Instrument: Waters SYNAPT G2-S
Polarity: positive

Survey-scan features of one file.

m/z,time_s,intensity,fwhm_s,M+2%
313.2727,24,9.8e3,8,-
321.3144,24,7.8e3,9,-
303.1095,24,7.3e3,7,-
701.4905,24,6.3e3,8,16
271.2624,24,4.9e3,5,-
310.3095,24,4.7e3,8,-
249.1567,24,4.6e3,7,-
312.3251,24,4.2e3,9,-
339.1972,24,3.7e3,7,-
516.2415,24,3.6e3,8,-
588.4078,24,3.5e3,7,-
311.1660,24,3.5e3,6,-
123.0551,24,3.4e3,7,-
360.3226,24,3.3e3,8,-
381.2962,24,3.2e3,8,-
473.3159,24,3.2e3,8,-
352.1925,24,3.1e3,6,-
491.2971,24,3.0e3,8,-
362.2405,24,2.8e3,7,-
217.1040,24,2.4e3,9,-
188.6476,24,2.1e3,7,-
353.2647,24,2.0e3,5,-
440.2089,24,1.9e3,8,-
422.2925,24,1.6e3,5,-
152.0161,24,1.4e3,5,-
342.2369,24,1.4e3,7,-
324.2048,24,1.3e3,5,-
130.9582,24,1.2e3,13,-
435.1988,24,1.2e3,7,-
430.3876,24,1.1e3,7,-
304.2839,24,1.1e3,5,-
142.0974,24,1.1e3,9,-
241.0677,24,1.1e3,8,-
114.0914,24,1.0e3,7,-
256.2632,24,1.0e3,14,-
95.0855,24,1.0e3,14,-
366.3709,24,9.6e2,5,-
81.0698,24,9.0e2,6,-
163.1483,24,8.8e2,4,-
149.1324,24,8.5e2,10,-
173.1326,24,8.2e2,7,-
247.2413,24,7.9e2,8,-
341.3040,25,1.8e4,8,-
219.1737,25,1.2e4,12,-
299.2934,25,6.1e3,5,-
806.5040,25,3.8e3,9,-
379.7022,25,3.0e3,7,-
303.3040,25,2.2e3,9,-
579.3812,25,2.1e3,12,-
442.1691,25,1.8e3,11,-
577.3856,25,1.7e3,10,-
329.1217,25,1.7e3,9,-
368.4239,25,1.7e3,7,-
232.9558,25,1.7e3,10,-
285.0936,25,1.6e3,10,-
623.3315,25,1.6e3,9,-
240.2320,25,1.5e3,10,-
282.2781,25,1.4e3,8,-
261.1299,25,1.4e3,9,-
326.3776,25,1.4e3,7,-
415.2330,25,1.3e3,6,-
613.3388,25,1.3e3,9,-
268.2634,25,1.1e3,6,-
441.3185,25,1.1e3,14,-
503.3066,25,1.0e3,12,-
551.3720,25,1.0e3,11,-
460.1927,25,1.0e3,10,-
203.1426,25,1.0e3,11,-
265.2522,25,9.8e2,9,-
161.1320,25,9.7e2,11,-
625.3271,25,8.8e2,5,-
218.1528,25,8.4e2,7,-
160.9352,25,7.3e2,11,-
401.1432,26,1.7e4,13,19
397.3814,26,1.6e4,10,-
701.4069,26,1.5e4,13,18
615.3360,26,1.3e4,14,21
395.3657,26,4.9e3,8,-
351.2019,26,2.5e3,8,-
509.3612,26,1.8e3,12,-
655.3618,26,1.3e3,13,-
399.1476,26,1.2e3,13,-
616.3892,26,1.2e3,6,-
619.3293,26,1.2e3,12,-
432.1604,26,1.1e3,7,-
745.2922,26,1.1e3,9,-
135.1165,26,1.0e3,14,-
605.3811,26,1.0e3,17,-
503.1464,26,1.0e3,14,-
198.9734,26,9.2e2,17,-
405.1391,26,8.8e2,11,-
411.2241,26,8.1e2,7,-
322.1800,26,7.1e2,11,-
663.4511,27,7.5e4,9,11
685.4326,27,1.5e4,9,11
607.3887,27,1.5e4,10,17
531.4057,27,1.2e4,13,15
569.3627,27,8.4e3,21,20
495.2643,27,6.9e3,8,-
551.3264,27,6.5e3,9,16
371.7159,27,3.6e3,8,-
277.1825,27,2.7e3,18,-
708.5076,27,2.6e3,9,-
605.3079,27,2.3e3,10,44
526.3949,27,2.0e3,13,-
583.3861,27,1.8e3,16,-
456.3353,27,1.2e3,5,-
144.9629,27,1.2e3,14,-
646.3547,27,1.1e3,9,-
109.1015,27,8.9e2,10,-
656.3396,27,8.4e2,11,-
522.5959,27,8.0e2,6,-
529.4255,27,7.9e2,9,-
537.3933,28,1.1e6,14,9
329.2137,28,9.0e4,13,6
385.1707,28,4.1e4,14,9
534.3842,28,2.1e4,10,-
143.0160,28,2.1e4,14,4
599.3631,28,2.0e4,14,13
542.3711,28,1.1e4,11,-
216.9837,28,7.2e3,14,-
521.4194,28,4.8e3,13,-
541.8720,28,3.2e3,10,-
161.0264,28,2.7e3,14,-
599.4790,28,2.5e3,12,-
513.3960,28,2.0e3,14,-
523.3763,28,1.7e3,7,-
667.3498,28,1.6e3,14,-
577.3320,28,1.6e3,11,-
575.3895,28,1.1e3,11,-
541.3708,28,1.1e3,8,-
487.3803,28,9.4e2,8,-
579.3302,28,9.2e2,13,-
567.3824,28,9.2e2,16,-
501.3951,28,9.1e2,10,-
662.4406,28,7.0e2,9,-
361.1856,28,6.2e2,21,-
515.4113,29,5.3e5,13,10
553.3672,29,3.0e5,19,16
347.2240,29,1.2e4,13,7
560.4683,29,7.7e3,13,-
400.1462,29,4.3e3,17,-
554.4214,29,3.8e3,12,-
193.0890,29,2.9e3,14,-
328.2037,29,2.1e3,17,-
514.4012,29,1.3e3,12,-
327.1985,29,1.3e3,21,-
610.3888,29,1.3e3,17,-
410.2194,29,1.3e3,18,-
389.1642,29,1.2e3,19,-
115.0211,29,1.1e3,13,-
570.4525,29,8.1e2,10,-
750.4037,29,8.0e2,18,-
532.4372,29,6.3e2,9,-
556.4373,31,7.5e3,14,-
558.4520,31,4.7e3,12,-
632.3377,31,2.8e3,12,-
594.4141,31,2.3e3,11,-
546.4532,31,2.0e3,9,-
369.1932,31,2.0e3,13,-
576.4030,31,1.8e3,17,-
71.0857,31,1.2e3,18,-
527.3961,31,1.1e3,10,-
578.4187,31,9.5e2,12,-
710.3148,31,9.2e2,16,-
275.2016,31,7.9e2,20,-
446.1413,31,7.5e2,15,-
624.4744,31,7.2e2,9,-
603.3569,31,7.2e2,5,-
647.4564,32,2.1e4,23,13
614.3393,32,2.8e3,18,-
572.4320,32,2.2e3,16,-
538.4535,32,1.7e3,14,-
85.1012,32,1.4e3,13,-
597.4638,32,1.4e3,11,-
553.4215,32,1.2e3,9,-
729.3194,32,1.1e3,15,-
589.3359,32,7.9e2,10,-
579.4207,32,6.4e2,8,-
136.9311,32,4.8e2,7,-
557.3691,33,3.4e3,17,-
551.4087,33,1.8e3,18,-
565.4244,33,1.4e3,24,-
538.4919,33,1.3e3,11,-
592.3777,33,1.0e3,17,-
795.4598,33,7.5e2,16,-
602.3656,33,5.8e2,6,-
552.3543,33,5.6e2,8,-
391.2825,35,3.8e2,13,-
520.3320,35,3.8e2,8,-
201.0072,37,4.8e2,7,-
515.4554,38,1.1e3,8,-
537.3445,38,6.8e2,9,-
603.5283,40,6.7e2,13,-
165.0767,41,6.1e2,24,-
249.1836,41,5.3e2,20,-
140.9169,41,5.0e2,15,-
322.1787,41,4.6e2,14,-
125.9862,41,4.0e2,10,-
233.1507,42,7.2e2,18,-
